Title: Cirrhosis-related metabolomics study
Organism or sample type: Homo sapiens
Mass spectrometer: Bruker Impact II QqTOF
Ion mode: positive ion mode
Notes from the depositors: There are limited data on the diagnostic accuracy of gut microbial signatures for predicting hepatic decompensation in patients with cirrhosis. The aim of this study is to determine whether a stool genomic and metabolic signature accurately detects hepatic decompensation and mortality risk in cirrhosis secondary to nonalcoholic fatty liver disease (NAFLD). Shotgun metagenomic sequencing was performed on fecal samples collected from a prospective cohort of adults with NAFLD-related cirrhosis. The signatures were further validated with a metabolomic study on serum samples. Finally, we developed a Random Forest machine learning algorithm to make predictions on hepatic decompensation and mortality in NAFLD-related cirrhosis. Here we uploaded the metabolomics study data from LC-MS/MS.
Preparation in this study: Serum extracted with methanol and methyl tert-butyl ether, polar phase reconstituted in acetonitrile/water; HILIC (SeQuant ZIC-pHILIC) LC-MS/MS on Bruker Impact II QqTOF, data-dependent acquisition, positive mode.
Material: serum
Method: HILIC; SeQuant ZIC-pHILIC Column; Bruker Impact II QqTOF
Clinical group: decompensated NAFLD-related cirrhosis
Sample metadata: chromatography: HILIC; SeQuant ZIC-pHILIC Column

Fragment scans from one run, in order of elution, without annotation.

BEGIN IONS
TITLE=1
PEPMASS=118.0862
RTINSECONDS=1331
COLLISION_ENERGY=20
118.0866 100
END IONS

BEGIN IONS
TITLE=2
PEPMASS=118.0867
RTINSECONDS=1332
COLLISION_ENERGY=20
118.0849 100
END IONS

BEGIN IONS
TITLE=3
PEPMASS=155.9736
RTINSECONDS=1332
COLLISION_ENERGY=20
98.9753 100
END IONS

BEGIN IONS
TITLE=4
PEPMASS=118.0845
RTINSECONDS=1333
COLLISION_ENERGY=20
118.0861 100
END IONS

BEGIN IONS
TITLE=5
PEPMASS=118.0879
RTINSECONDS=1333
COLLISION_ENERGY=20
72.0806 38
118.0863 100
END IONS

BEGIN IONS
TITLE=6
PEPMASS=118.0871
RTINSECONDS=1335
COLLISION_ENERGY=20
118.0860 100
END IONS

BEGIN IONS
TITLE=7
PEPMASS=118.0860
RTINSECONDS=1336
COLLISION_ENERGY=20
118.0862 100
END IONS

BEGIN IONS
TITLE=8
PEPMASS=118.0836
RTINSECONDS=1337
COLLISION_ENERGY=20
118.0857 100
END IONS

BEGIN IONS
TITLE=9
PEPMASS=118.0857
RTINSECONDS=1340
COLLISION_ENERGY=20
118.0857 100
END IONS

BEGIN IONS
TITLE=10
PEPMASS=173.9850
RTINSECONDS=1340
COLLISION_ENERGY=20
118.0863 100
END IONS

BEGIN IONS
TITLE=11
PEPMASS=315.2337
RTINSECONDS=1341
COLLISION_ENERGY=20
315.2309 100
END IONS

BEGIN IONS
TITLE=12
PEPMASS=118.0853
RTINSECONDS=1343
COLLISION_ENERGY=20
72.0807 44
118.0860 100
END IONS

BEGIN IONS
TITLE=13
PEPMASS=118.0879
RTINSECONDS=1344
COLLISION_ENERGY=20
118.0859 100
END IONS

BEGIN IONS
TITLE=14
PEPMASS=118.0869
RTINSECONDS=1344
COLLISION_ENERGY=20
118.0872 100
END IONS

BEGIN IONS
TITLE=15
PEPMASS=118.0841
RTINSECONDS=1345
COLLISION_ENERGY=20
118.0867 100
END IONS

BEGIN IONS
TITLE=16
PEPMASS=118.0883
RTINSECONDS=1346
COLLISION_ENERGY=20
118.0868 100
END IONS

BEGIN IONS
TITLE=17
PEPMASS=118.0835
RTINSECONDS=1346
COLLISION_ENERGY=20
118.0868 100
END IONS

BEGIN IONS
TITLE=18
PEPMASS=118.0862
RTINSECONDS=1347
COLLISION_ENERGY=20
118.0867 100
END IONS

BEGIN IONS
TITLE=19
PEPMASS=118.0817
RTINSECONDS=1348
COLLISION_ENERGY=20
118.0860 100
END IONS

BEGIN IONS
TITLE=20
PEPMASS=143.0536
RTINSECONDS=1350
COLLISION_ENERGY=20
83.0214 100
END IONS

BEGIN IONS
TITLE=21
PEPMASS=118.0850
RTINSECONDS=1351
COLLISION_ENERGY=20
118.0863 100
END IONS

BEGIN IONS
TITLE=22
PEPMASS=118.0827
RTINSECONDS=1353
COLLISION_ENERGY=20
118.0860 100
END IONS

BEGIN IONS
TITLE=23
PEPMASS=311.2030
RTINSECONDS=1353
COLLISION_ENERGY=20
311.2009 100
END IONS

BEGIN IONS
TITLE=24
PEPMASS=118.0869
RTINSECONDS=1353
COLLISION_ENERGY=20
72.0812 41
118.0869 100
END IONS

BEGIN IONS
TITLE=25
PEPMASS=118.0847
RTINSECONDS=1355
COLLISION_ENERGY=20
118.0868 100
END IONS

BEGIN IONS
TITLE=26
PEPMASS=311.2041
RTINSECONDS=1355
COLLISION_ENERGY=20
311.1998 100
END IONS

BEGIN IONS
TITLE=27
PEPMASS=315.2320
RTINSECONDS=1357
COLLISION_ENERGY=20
315.2321 100
END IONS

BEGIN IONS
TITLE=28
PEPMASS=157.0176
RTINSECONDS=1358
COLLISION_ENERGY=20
98.9752 100
END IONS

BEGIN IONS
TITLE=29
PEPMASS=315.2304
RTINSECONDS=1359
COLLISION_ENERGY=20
315.2320 100
END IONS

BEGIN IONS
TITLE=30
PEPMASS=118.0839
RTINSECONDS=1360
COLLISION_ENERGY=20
72.0815 35
118.0866 100
END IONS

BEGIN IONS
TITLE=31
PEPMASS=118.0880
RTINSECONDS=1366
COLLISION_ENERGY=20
118.0861 100
END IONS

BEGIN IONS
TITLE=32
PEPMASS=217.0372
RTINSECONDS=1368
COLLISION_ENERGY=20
98.9750 100
116.9870 32
END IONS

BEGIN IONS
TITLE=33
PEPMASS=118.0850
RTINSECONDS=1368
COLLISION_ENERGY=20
118.0865 100
END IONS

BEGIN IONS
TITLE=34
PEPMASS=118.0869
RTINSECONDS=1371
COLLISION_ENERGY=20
118.0859 100
END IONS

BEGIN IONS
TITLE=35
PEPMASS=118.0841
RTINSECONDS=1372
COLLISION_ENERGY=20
118.0870 100
END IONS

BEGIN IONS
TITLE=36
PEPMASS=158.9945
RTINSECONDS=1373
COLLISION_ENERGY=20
98.9755 100
END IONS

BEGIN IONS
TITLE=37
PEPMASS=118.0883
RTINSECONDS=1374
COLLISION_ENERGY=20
118.0863 100
END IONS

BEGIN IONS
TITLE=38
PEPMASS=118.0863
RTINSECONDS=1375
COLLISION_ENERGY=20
118.0861 100
END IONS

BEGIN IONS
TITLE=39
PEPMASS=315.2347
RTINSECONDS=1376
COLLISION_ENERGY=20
315.2310 100
END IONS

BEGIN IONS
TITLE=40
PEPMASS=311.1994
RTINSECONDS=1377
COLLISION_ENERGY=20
311.2008 100
END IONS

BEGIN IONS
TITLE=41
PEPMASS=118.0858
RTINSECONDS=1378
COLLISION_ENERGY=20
118.0867 100
END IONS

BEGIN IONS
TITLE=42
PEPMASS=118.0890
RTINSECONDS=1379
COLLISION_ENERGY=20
118.0855 100
END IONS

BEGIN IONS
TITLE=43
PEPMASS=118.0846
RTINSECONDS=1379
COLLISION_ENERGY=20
118.0866 100
END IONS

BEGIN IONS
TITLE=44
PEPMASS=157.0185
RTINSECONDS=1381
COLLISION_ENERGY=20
98.9755 100
END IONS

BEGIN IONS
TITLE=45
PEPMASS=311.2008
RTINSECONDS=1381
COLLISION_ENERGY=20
311.2010 100
END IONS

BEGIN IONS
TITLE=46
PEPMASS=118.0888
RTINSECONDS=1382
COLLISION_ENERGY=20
118.0865 100
END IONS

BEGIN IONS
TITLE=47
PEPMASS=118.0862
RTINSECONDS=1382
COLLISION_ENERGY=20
118.0860 100
END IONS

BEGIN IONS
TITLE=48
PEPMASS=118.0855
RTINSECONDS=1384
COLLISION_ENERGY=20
118.0862 100
END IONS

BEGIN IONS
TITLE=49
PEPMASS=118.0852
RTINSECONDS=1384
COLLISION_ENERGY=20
118.0867 100
END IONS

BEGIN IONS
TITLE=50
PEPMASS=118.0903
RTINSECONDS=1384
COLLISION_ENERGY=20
118.0864 100
END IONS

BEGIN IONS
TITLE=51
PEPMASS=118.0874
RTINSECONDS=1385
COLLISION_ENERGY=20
118.0864 100
END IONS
